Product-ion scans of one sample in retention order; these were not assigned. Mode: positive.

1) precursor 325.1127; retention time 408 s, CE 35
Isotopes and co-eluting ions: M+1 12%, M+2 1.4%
- intense (>30%): 163.006 / 288.845
- moderate (10-30%): 97.095 / 126.947 / 144.922 / 162.147 / 258.827 / 306.980
- faint (<10%): 109.142 / 227.226 / 252.288 / 260.984 / 264.813 / 271.282 / 277.195 / 279.133 / 280.213 / 296.842

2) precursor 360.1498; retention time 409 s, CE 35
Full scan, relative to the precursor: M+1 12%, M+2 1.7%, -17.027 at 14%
- intense (>30%): 324.840 / 342.809
- moderate (10-30%): 288.799 / 306.903 / 324.070 / 342.098
- faint (<10%): 144.978 / 162.924 / 180.046 / 198.059 / 276.693 / 341.195

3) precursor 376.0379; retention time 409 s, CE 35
- intense (>30%): 307.931
- faint (<10%): 308.921

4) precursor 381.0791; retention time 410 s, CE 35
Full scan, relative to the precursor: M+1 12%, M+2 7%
- intense (>30%): 311.941 / 312.992
- faint (<10%): 201.032 / 219.105

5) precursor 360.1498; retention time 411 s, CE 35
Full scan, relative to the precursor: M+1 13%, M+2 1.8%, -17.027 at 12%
- intense (>30%): 324.808 / 342.727
- moderate (10-30%): 288.947 / 306.886 / 324.110
- faint (<10%): 127.133 / 145.084 / 162.975 / 180.036 / 198.151 / 276.748 / 341.929

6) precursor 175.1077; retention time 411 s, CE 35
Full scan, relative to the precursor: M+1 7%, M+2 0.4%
- intense (>30%): 111.998 / 128.978
- moderate (10-30%): 157.060
- faint (<10%): 70.058 / 113.131 / 116.116 / 130.022 / 158.165

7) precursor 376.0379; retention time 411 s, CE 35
- intense (>30%): 307.953

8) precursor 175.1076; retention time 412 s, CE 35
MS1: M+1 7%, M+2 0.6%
- intense (>30%): 112.037 / 128.980
- moderate (10-30%): 156.995
- faint (<10%): 70.053 / 113.058 / 115.084 / 116.157 / 129.974 / 158.159

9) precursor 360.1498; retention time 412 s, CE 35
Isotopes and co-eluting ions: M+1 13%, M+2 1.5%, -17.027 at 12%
- intense (>30%): 324.936 / 342.886
- moderate (10-30%): 289.030 / 306.725 / 324.071 / 342.047
- faint (<10%): 127.039 / 145.055 / 162.943 / 180.052 / 198.137 / 258.908 / 276.809

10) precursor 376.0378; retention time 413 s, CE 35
- intense (>30%): 307.981

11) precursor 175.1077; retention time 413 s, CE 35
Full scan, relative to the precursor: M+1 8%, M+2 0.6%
- intense (>30%): 111.997 / 128.979
- moderate (10-30%): 157.014
- faint (<10%): 70.065 / 113.023 / 115.117 / 116.083 / 130.022 / 158.125

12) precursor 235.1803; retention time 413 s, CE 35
- intense (>30%): 86.076
- faint (<10%): 87.100

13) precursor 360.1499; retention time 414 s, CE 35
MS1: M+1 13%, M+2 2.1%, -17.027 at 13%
- intense (>30%): 324.851 / 342.805
- moderate (10-30%): 289.068 / 306.923 / 324.176 / 341.898
- faint (<10%): 127.049 / 144.921 / 163.109 / 180.003 / 198.145 / 258.847 / 288.290 / 323.295

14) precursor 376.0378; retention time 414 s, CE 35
- intense (>30%): 307.955

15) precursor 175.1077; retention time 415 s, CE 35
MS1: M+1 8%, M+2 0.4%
- intense (>30%): 112.007 / 128.985
- moderate (10-30%): 157.032
- faint (<10%): 113.096 / 115.059 / 116.059 / 129.991 / 158.088

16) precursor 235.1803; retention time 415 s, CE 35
- intense (>30%): 86.030
- faint (<10%): 87.093

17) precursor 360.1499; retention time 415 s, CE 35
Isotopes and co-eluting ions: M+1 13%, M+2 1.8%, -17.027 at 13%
- intense (>30%): 324.817 / 342.836
- moderate (10-30%): 323.828 / 342.156
- faint (<10%): 127.146 / 144.986 / 162.985 / 180.038 / 198.022 / 289.010 / 306.836

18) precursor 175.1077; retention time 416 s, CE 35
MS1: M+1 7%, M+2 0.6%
- intense (>30%): 112.010 / 128.964
- moderate (10-30%): 157.055
- faint (<10%): 70.054 / 113.032 / 116.094 / 130.042 / 158.016

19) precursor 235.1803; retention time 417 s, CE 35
- intense (>30%): 86.055
- faint (<10%): 87.143

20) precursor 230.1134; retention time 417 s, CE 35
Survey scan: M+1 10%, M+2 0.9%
- intense (>30%): 101.053 / 212.067
- moderate (10-30%): 213.095
- faint (<10%): 167.020

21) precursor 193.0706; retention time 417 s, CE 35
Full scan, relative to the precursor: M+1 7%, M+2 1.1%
- intense (>30%): 146.874
- moderate (10-30%): 129.004
- faint (<10%): 87.016 / 175.118

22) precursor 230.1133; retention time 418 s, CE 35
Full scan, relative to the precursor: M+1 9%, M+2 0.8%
- intense (>30%): 101.021 / 212.083
- moderate (10-30%): 167.062 / 213.164

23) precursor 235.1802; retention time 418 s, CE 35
- intense (>30%): 86.055
- faint (<10%): 87.072

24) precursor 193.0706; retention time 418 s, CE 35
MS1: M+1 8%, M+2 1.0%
- intense (>30%): 146.927
- moderate (10-30%): 128.999
- faint (<10%): 87.021 / 175.066

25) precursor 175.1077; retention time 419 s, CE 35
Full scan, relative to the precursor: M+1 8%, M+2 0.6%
- intense (>30%): 111.979 / 129.007
- moderate (10-30%): 157.027
- faint (<10%): 57.998 / 70.056 / 88.067 / 116.135 / 130.013 / 158.188

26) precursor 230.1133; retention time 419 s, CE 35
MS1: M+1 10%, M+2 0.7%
- intense (>30%): 101.082 / 212.109
- moderate (10-30%): 213.151
- faint (<10%): 167.105

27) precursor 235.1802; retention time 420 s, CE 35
- intense (>30%): 86.054
- faint (<10%): 87.065

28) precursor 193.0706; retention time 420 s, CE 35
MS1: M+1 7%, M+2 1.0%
- intense (>30%): 146.876
- moderate (10-30%): 129.041
- faint (<10%): 87.024 / 164.860 / 175.015

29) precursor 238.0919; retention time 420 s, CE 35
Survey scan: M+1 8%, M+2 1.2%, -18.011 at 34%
- intense (>30%): 220.100
- faint (<10%): 221.041

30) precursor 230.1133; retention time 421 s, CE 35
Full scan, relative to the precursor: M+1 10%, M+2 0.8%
- intense (>30%): 101.015 / 212.128
- moderate (10-30%): 167.079 / 213.148
- faint (<10%): 186.157

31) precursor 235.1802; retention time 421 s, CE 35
- intense (>30%): 86.061
- faint (<10%): 87.137

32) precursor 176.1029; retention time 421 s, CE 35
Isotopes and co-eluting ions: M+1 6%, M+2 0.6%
- intense (>30%): 130.056
- moderate (10-30%): 131.082 / 134.034 / 159.062
- faint (<10%): 112.013 / 117.085 / 129.174

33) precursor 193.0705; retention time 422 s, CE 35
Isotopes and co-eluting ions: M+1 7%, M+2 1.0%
- intense (>30%): 97.061 / 147.156 / 165.151 / 175.136
- moderate (10-30%): 100.901 / 119.147 / 121.016 / 131.074 / 133.172 / 146.165 / 148.065 / 149.139 / 150.105 / 151.134 / 162.901 / 176.099 / 177.103 / 184.069

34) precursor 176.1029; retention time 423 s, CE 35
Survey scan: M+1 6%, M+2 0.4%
- intense (>30%): 130.052
- moderate (10-30%): 131.084 / 134.040 / 159.179
- faint (<10%): 71.019 / 117.019 / 141.084

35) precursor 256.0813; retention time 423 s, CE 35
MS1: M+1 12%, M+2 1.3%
- intense (>30%): 124.025

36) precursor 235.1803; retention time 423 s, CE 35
- intense (>30%): 86.031
- faint (<10%): 87.057

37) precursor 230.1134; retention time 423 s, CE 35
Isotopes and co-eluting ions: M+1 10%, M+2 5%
- intense (>30%): 101.038 / 212.074
- moderate (10-30%): 186.120 / 213.102
- faint (<10%): 167.045

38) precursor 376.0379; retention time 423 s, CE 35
- intense (>30%): 307.970

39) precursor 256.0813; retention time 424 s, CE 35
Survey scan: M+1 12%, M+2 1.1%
- intense (>30%): 124.007

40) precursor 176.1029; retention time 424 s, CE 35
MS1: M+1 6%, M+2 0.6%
- intense (>30%): 130.086
- moderate (10-30%): 131.174 / 134.068 / 140.958 / 159.067
- faint (<10%): 71.052 / 117.031 / 158.077

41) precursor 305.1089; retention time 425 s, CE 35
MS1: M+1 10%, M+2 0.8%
- intense (>30%): 143.046 / 144.027

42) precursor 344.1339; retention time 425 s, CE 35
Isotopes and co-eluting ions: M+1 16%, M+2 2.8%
- intense (>30%): 182.008
- moderate (10-30%): 165.062
- faint (<10%): 136.098 / 326.111

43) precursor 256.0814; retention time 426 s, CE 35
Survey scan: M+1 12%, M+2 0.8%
- intense (>30%): 124.059

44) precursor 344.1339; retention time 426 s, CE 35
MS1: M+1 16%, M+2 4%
- intense (>30%): 182.059
- faint (<10%): 136.068 / 165.041 / 326.108

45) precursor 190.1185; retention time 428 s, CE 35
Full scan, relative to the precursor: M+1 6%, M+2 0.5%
- intense (>30%): 134.026 / 144.107
- faint (<10%): 71.046 / 117.009 / 126.135 / 135.077 / 142.961 / 145.130

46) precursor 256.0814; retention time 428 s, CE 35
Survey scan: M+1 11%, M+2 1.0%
- intense (>30%): 124.014

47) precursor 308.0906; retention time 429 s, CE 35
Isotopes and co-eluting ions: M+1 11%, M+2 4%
- intense (>30%): 178.998
- moderate (10-30%): 162.032 / 233.067
- faint (<10%): 144.049 / 180.047 / 181.101 / 290.117

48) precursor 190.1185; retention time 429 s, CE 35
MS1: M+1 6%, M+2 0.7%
- intense (>30%): 144.112
- faint (<10%): 70.982 / 117.112

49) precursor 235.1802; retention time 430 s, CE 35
- intense (>30%): 86.014
- faint (<10%): 87.114

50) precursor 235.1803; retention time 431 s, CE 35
- intense (>30%): 86.077
- faint (<10%): 87.135

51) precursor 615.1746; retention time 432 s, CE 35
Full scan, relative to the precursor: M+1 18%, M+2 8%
- intense (>30%): 308.085
- moderate (10-30%): 357.109 / 486.074
- faint (<10%): 179.135 / 355.062 / 356.244 / 485.101 / 597.156

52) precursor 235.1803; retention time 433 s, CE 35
- intense (>30%): 86.062
- faint (<10%): 87.122

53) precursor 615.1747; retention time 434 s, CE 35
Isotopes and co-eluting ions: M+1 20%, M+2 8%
- intense (>30%): 308.075
- moderate (10-30%): 357.187 / 486.145
- faint (<10%): 233.102 / 355.072 / 356.101 / 485.074 / 597.215

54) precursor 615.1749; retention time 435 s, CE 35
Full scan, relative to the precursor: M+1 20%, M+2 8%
- intense (>30%): 308.110
- moderate (10-30%): 357.170 / 486.139
- faint (<10%): 232.999 / 355.099 / 356.174 / 484.206 / 485.159 / 597.136

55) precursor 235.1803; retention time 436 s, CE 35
- intense (>30%): 86.071
- faint (<10%): 87.056

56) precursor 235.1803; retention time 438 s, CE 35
- intense (>30%): 86.042
- faint (<10%): 87.147

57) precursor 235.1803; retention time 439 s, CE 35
- intense (>30%): 86.089
- faint (<10%): 87.059

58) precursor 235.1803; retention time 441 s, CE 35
- intense (>30%): 86.089
- faint (<10%): 87.083

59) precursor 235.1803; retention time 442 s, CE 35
- intense (>30%): 86.042
- faint (<10%): 87.074

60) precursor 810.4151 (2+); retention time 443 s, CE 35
- intense (>30%): 679.824 / 680.526 / 736.372 / 737.031
- moderate (10-30%): 666.100 / 722.469 / 723.129 / 788.116 / 793.586 / 1065.471 / 1164.523 / 1165.521 / 1221.503
- faint (<10%): 728.047 / 788.962 / 994.380 / 1066.432 / 1222.556

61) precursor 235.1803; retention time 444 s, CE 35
- intense (>30%): 86.035
- faint (<10%): 87.146

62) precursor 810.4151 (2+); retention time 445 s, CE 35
- intense (>30%): 679.959 / 736.430
- moderate (10-30%): 666.009 / 722.524 / 788.029 / 1065.442 / 1164.394 / 1221.513
- faint (<10%): 728.036 / 792.905 / 793.627 / 801.635 / 994.297 / 1165.484 / 1222.601

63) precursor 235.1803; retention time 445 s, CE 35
- intense (>30%): 86.041
- faint (<10%): 87.055

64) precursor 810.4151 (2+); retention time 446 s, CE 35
- intense (>30%): 680.074 / 736.393 / 737.007 / 1164.466
- moderate (10-30%): 665.897 / 666.664 / 722.621 / 788.077 / 1065.404 / 1165.492 / 1221.524
- faint (<10%): 308.211 / 681.026 / 727.992 / 793.493 / 994.352 / 1066.518 / 1222.478

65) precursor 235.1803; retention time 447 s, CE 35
- intense (>30%): 86.076
- faint (<10%): 87.152

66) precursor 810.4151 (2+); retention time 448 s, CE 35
- intense (>30%): 680.052 / 736.365 / 737.033
- moderate (10-30%): 665.808 / 666.618 / 680.960 / 722.589 / 727.702 / 787.975 / 793.186 / 1065.468 / 1164.455 / 1165.431 / 1221.512
- faint (<10%): 723.455 / 788.914 / 1066.486 / 1222.502

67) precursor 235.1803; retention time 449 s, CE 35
- intense (>30%): 86.037
- faint (<10%): 87.081

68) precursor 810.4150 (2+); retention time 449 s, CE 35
- intense (>30%): 680.052 / 736.546
- moderate (10-30%): 722.551 / 737.480 / 788.069 / 1164.488 / 1165.456
- faint (<10%): 665.800 / 666.477 / 680.996 / 727.684 / 793.129 / 794.039 / 994.374 / 1065.411 / 1066.450 / 1221.522 / 1222.484

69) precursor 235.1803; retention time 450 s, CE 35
- intense (>30%): 86.053
- faint (<10%): 87.153

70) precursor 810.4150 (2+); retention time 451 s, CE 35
- intense (>30%): 679.773 / 680.504 / 736.298 / 737.015 / 1164.509
- moderate (10-30%): 666.075 / 722.391 / 722.996 / 788.064 / 1065.441 / 1165.531 / 1221.549
- faint (<10%): 727.661 / 788.974 / 793.865 / 994.456 / 1066.463 / 1222.589

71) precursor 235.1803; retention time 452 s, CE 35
- intense (>30%): 86.075
- faint (<10%): 87.123

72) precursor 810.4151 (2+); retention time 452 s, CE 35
- intense (>30%): 680.009 / 736.569
- moderate (10-30%): 722.566 / 737.449 / 788.084 / 1164.516 / 1165.481
- faint (<10%): 665.825 / 666.554 / 680.924 / 727.726 / 793.027 / 793.775 / 994.478 / 1065.380 / 1066.411 / 1221.521 / 1222.527

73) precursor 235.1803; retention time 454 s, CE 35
- intense (>30%): 86.059
- faint (<10%): 87.051

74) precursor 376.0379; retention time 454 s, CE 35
- intense (>30%): 307.969
- faint (<10%): 308.899

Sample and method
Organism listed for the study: Cucurbita maxima
Mass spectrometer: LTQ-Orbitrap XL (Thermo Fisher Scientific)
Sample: isolate: KDRI2022_SE67_CM0001; tissue: fruit; organism: Cucurbita maxima; treatment: raw
Dataset: LC-MS analysis of boiled squash
